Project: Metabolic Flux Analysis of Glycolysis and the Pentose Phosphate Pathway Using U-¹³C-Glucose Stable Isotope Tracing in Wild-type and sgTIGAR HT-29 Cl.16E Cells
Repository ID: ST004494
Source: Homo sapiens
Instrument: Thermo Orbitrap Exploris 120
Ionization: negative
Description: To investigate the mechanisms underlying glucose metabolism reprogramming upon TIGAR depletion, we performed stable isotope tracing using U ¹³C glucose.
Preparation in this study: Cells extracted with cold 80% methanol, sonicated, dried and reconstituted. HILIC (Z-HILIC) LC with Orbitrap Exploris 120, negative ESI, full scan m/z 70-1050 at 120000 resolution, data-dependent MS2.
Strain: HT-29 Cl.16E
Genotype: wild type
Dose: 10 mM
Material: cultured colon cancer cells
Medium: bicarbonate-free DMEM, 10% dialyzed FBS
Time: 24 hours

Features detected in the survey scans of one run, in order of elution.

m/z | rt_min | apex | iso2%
116.9286 | 2.76 | 5.0e5 | -
152.0572 | 2.76 | 3.7e5 | -
283.1621 | 2.76 | 3.4e5 | -
323.0902 | 2.76 | 2.7e5 | -
150.0396 | 2.76 | 2.5e5 | -
230.0468 | 2.76 | 1.9e6 | -
483.0830 | 2.76 | 2.5e5 | -
134.8947 | 2.77 | 2.9e5 | -
89.0244 | 2.77 | 6.4e5 | -
119.9470 | 2.77 | 3.1e5 | -
86.0247 | 2.77 | 3.8e5 | -
174.9569 | 2.78 | 4.1e5 | -
143.9915 | 2.78 | 2.5e5 | -
192.0652 | 2.79 | 2.9e5 | -
88.0404 | 2.79 | 1.0e6 | -
263.0675 | 2.79 | 6.0e5 | -
187.0419 | 2.80 | 1.0e6 | -
174.9570 | 2.80 | 8.2e5 | -
171.9469 | 2.80 | 2.2e5 | -
204.0481 | 2.80 | 1.7e6 | -
146.0822 | 2.80 | 3.3e5 | -
190.0585 | 2.81 | 2.4e5 | -
201.0381 | 2.81 | 3.6e5 | -
206.0548 | 2.81 | 3.5e5 | -
149.9931 | 2.82 | 3.3e5 | -
115.0208 | 2.82 | 3.2e5 | -
131.0907 | 2.82 | 2.8e5 | -
283.0443 | 2.82 | 2.5e5 | -
223.0320 | 2.82 | 2.0e5 | -
177.0121 | 2.82 | 8.6e5 | -
174.0020 | 2.82 | 2.3e5 | -
99.9258 | 2.82 | 1.9e5 | -
118.0308 | 2.83 | 1.3e6 | -
227.0324 | 2.83 | 1.1e6 | -
74.0239 | 2.83 | 9.5e5 | -
249.9882 | 2.83 | 5.5e5 | -
246.9781 | 2.83 | 3.3e5 | -
188.0522 | 2.83 | 3.1e5 | -
203.0866 | 2.83 | 1.7e6 | -
78.9189 | 2.83 | 1.4e6 | -
276.0620 | 2.83 | 7.4e5 | -
195.0663 | 2.83 | 6.9e5 | -
201.0710 | 2.83 | 6.8e5 | -
71.0139 | 2.83 | 5.2e5 | -
300.0275 | 2.83 | 4.3e5 | -
176.9726 | 2.83 | 3.7e5 | -
87.0088 | 2.83 | 3.2e5 | -
165.8944 | 2.83 | 2.8e5 | -
174.0375 | 2.84 | 9.5e5 | -
448.1508 | 2.84 | 3.8e5 | -
93.0387 | 2.84 | 2.7e5 | -
297.0773 | 2.84 | 2.3e5 | -
240.0854 | 2.84 | 2.2e5 | -
322.0820 | 2.84 | 2.1e5 | -
322.0883 | 2.84 | 2.0e5 | -
146.0823 | 2.84 | 2.0e6 | -
80.9168 | 2.84 | 1.5e6 | -
226.0892 | 2.84 | 6.4e5 | -
316.1209 | 2.84 | 5.9e5 | -
298.0295 | 2.84 | 5.5e5 | -
250.0238 | 2.84 | 3.2e5 | -
244.0997 | 2.84 | 3.1e5 | -
349.1010 | 2.84 | 2.7e5 | -
481.1779 | 2.84 | 2.5e5 | -
415.1301 | 2.84 | 2.5e5 | -
459.1960 | 2.85 | 1.6e6 | -
78.9189 | 2.85 | 1.4e6 | -
186.0456 | 2.85 | 1.2e6 | -
330.1171 | 2.85 | 8.4e5 | -
224.0223 | 2.85 | 6.3e5 | -
318.1346 | 2.85 | 5.6e5 | 39
281.0991 | 2.85 | 4.9e5 | -
117.0345 | 2.85 | 3.7e5 | -
517.1547 | 2.85 | 2.5e5 | -
445.1406 | 2.85 | 2.5e5 | -
163.8965 | 2.85 | 2.1e5 | -
318.0286 | 2.85 | 8.9e5 | -
219.1007 | 2.85 | 3.1e5 | -
544.1735 | 2.85 | 2.9e5 | -
90.0188 | 2.86 | 1.2e6 | -
91.0505 | 2.86 | 9.4e5 | -
300.1065 | 2.86 | 6.1e5 | -
171.0275 | 2.86 | 3.0e5 | -
315.1245 | 2.86 | 2.5e5 | -
294.1097 | 2.86 | 2.1e5 | -
112.0517 | 2.86 | 4.5e5 | -
278.0594 | 2.86 | 4.2e5 | -
168.9894 | 2.86 | 3.3e5 | -
191.0623 | 2.87 | 6.1e5 | -
194.0701 | 2.87 | 2.0e5 | -
135.0678 | 2.87 | 6.9e5 | -
85.0043 | 2.87 | 5.4e5 | -
149.0560 | 2.87 | 3.9e5 | -
286.1039 | 2.87 | 3.0e5 | -
174.0250 | 2.87 | 2.7e5 | -
130.0510 | 2.88 | 3.9e5 | -
254.0395 | 2.88 | 3.2e5 | -
119.9470 | 2.89 | 4.0e5 | -
128.0353 | 2.89 | 3.3e5 | -
280.0837 | 2.89 | 5.6e5 | -
169.0619 | 2.90 | 2.7e5 | -
174.9570 | 2.91 | 5.9e5 | -
201.0255 | 2.92 | 9.3e5 | -
217.0030 | 2.92 | 8.6e5 | -
185.0762 | 2.92 | 2.4e5 | -
116.9286 | 2.94 | 4.7e5 | -
185.0762 | 2.94 | 3.1e5 | -
179.0561 | 2.95 | 7.2e5 | -
103.0401 | 2.95 | 6.0e5 | 12
73.0295 | 2.95 | 5.1e5 | -
116.9725 | 2.95 | 2.1e5 | -
215.0328 | 2.95 | 8.2e5 | 36
221.0529 | 2.95 | 4.9e5 | -
367.1053 | 2.95 | 4.8e5 | 4
174.9572 | 2.95 | 3.0e5 | -
373.1254 | 2.96 | 4.7e5 | -
193.0621 | 2.97 | 6.5e5 | -
116.9286 | 2.97 | 4.5e5 | -
116.9286 | 2.98 | 4.4e5 | -
223.0200 | 3.00 | 2.6e5 | -
143.9914 | 3.00 | 4.8e5 | -
387.0261 | 3.00 | 2.7e5 | -
119.0454 | 3.00 | 2.5e5 | -
116.9725 | 3.01 | 3.0e5 | -
305.0231 | 3.02 | 3.8e5 | -
217.0030 | 3.03 | 1.1e6 | -
234.9758 | 3.03 | 3.6e5 | -
201.0255 | 3.04 | 1.1e6 | -
198.0748 | 3.06 | 1.8e6 | -
130.0874 | 3.06 | 1.6e6 | -
201.0492 | 3.06 | 4.6e5 | -
128.0354 | 3.07 | 8.7e5 | -
162.0682 | 3.07 | 4.6e5 | -
130.0874 | 3.08 | 1.7e6 | -
201.0493 | 3.08 | 6.3e5 | -
162.0683 | 3.08 | 5.6e5 | -
74.0248 | 3.08 | 4.3e5 | -
118.0421 | 3.08 | 3.8e5 | -
149.0559 | 3.08 | 3.7e5 | -
362.0809 | 3.08 | 3.5e5 | -
501.1419 | 3.08 | 2.5e5 | -
280.0779 | 3.08 | 2.5e5 | -
350.0893 | 3.08 | 2.0e5 | -
255.1326 | 3.09 | 1.8e6 | 4
116.9285 | 3.09 | 6.1e5 | -
209.1547 | 3.09 | 4.8e5 | -
160.0615 | 3.09 | 3.5e5 | -
274.0609 | 3.09 | 3.5e5 | -
258.0833 | 3.09 | 4.4e5 | -
419.1388 | 3.09 | 2.9e5 | -
337.1357 | 3.09 | 2.5e5 | -
174.0303 | 3.09 | 3.6e5 | 40
139.9846 | 3.10 | 5.5e5 | -
203.0866 | 3.10 | 2.8e5 | -
151.0627 | 3.10 | 2.2e5 | -
444.0840 | 3.10 | 2.9e5 | -
130.0874 | 3.11 | 1.6e6 | -
85.0043 | 3.11 | 4.6e5 | -
253.1446 | 3.11 | 2.5e5 | -
143.9915 | 3.13 | 5.1e5 | -
256.0594 | 3.14 | 1.9e5 | -
215.1289 | 3.15 | 3.6e5 | -
149.0560 | 3.17 | 2.0e5 | -
91.0585 | 3.18 | 1.1e6 | -
134.8950 | 3.18 | 4.5e5 | -
90.0552 | 3.18 | 1.8e6 | -
119.9470 | 3.18 | 4.8e5 | -
116.9725 | 3.18 | 3.2e5 | -
89.0518 | 3.18 | 8.6e5 | -
87.0451 | 3.18 | 3.8e5 | -
135.0484 | 3.19 | 5.5e5 | -
134.8947 | 3.19 | 4.5e5 | -
114.0561 | 3.20 | 1.9e6 | -
168.9894 | 3.20 | 2.8e5 | -
118.0695 | 3.21 | 1.7e6 | -
116.9725 | 3.21 | 3.0e5 | -
196.0591 | 3.22 | 8.8e5 | -
89.0244 | 3.23 | 1.3e6 | -
256.0593 | 3.23 | 2.3e5 | -
264.0861 | 3.23 | 2.1e5 | -
198.0658 | 3.23 | 4.2e5 | -
130.0874 | 3.24 | 1.4e6 | -
196.0591 | 3.24 | 1.1e6 | -
199.0336 | 3.24 | 2.5e5 | -
115.0594 | 3.25 | 1.9e6 | -
256.1181 | 3.25 | 2.9e5 | -
86.0247 | 3.25 | 2.0e5 | -
89.0244 | 3.25 | 1.5e6 | -
88.0404 | 3.25 | 2.1e5 | -
196.0591 | 3.26 | 1.1e6 | -
251.1013 | 3.26 | 2.7e5 | -
89.0245 | 3.26 | 1.2e6 | -
200.0725 | 3.26 | 5.1e5 | -
112.0517 | 3.26 | 4.0e5 | -
134.0472 | 3.26 | 2.2e5 | -
202.0788 | 3.27 | 7.0e5 | -
209.1547 | 3.27 | 4.4e5 | -
256.0677 | 3.27 | 2.5e5 | -
253.1445 | 3.27 | 2.3e5 | -
199.0692 | 3.27 | 2.2e5 | -
